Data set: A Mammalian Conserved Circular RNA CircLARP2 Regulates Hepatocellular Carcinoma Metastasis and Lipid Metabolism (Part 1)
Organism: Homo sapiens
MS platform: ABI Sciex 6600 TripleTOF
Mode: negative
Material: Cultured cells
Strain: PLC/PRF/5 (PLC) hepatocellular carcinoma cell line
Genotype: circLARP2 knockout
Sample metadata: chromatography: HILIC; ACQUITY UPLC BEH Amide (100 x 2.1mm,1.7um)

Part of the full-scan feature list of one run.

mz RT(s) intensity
916.705 889 6.9e6
984.693 889 1.4e6
669.571 889 1.3e6
887.726 891 6.8e6
955.714 891 1.8e6
678.644 899 2.6e6
682.639 901 1.6e6
720.654 903 8.1e6
710.626 903 2.3e6
828.652 904 2.9e6
884.723 907 7.6e6
838.718 907 1.4e6
694.638 908 1.8e8
648.632 908 2.4e7
684.610 908 1.2e7
711.628 908 5.2e6
762.626 908 4.1e6
1344.277 908 3.5e6
686.608 911 4.4e6
248.961 913 1.5e6
316.949 913 1.3e6
708.655 925 4.8e6
1343.908 926 2.6e6
696.654 927 7.3e6
686.626 927 2.4e6
1369.923 932 3.7e6
708.654 934 5.9e6
698.626 934 2.4e6
1395.939 938 2.9e6
985.800 939 1.3e6
944.737 940 1.9e6
1011.816 942 2.1e6
1383.939 949 1.3e6
680.659 952 4.1e6
1422.955 956 1.4e6
722.670 957 5.9e6
1345.922 957 3.2e6
712.641 957 2.3e6
1371.937 958 2.1e7
1393.919 958 4.2e6
1448.970 961 1.4e6
1397.953 962 2.5e7
1419.935 962 4.7e6
1423.969 967 1.4e7
1445.951 967 2.9e6
1385.953 972 6.2e6
1449.985 972 4.0e6
1407.936 972 1.5e6
1411.969 976 5.3e6
1013.831 976 3.1e6
1433.951 976 1.4e6
1437.988 979 1.8e6
1421.951 981 5.0e6
1373.953 983 8.1e6
1399.968 984 4.4e7
1425.984 987 3.8e7
1447.966 988 4.2e6
1452.000 991 1.3e7
1473.982 991 2.0e6
1387.969 993 2.4e6
1413.985 995 1.0e7
1435.967 995 2.0e6
1478.017 995 1.6e6
1440.000 998 5.5e6
1461.982 998 1.3e6
1375.968 1003 3.1e6
1423.966 1003 1.9e6
1401.984 1004 1.5e7
1449.982 1004 4.7e6
1428.000 1005 4.0e7
1454.015 1007 1.8e7
1475.997 1009 2.5e6
1480.032 1012 1.5e6
1416.000 1014 2.7e6
1442.016 1015 5.3e6
1430.015 1022 9.1e6
1404.000 1022 7.9e6
1453.002 1022 1.5e6
1456.031 1023 1.2e7
1478.013 1023 2.0e6
231.932 1025 1.9e6
1121.925 1025 1.4e6
1095.909 1026 3.0e6
1123.941 1043 2.4e6
1097.925 1045 2.3e6
235.927 1050 2.0e6
929.785 1055 2.0e6
206.973 1055 1.5e6
903.769 1056 2.3e6
931.801 1071 1.5e6
306.920 1270 1.4e6
316.949 1276 5.9e6
656.888 1276 2.2e6
384.937 1277 4.6e6
248.961 1277 4.5e6
452.925 1277 4.0e6
520.912 1277 3.7e6
588.900 1277 3.1e6
724.876 1277 1.8e6
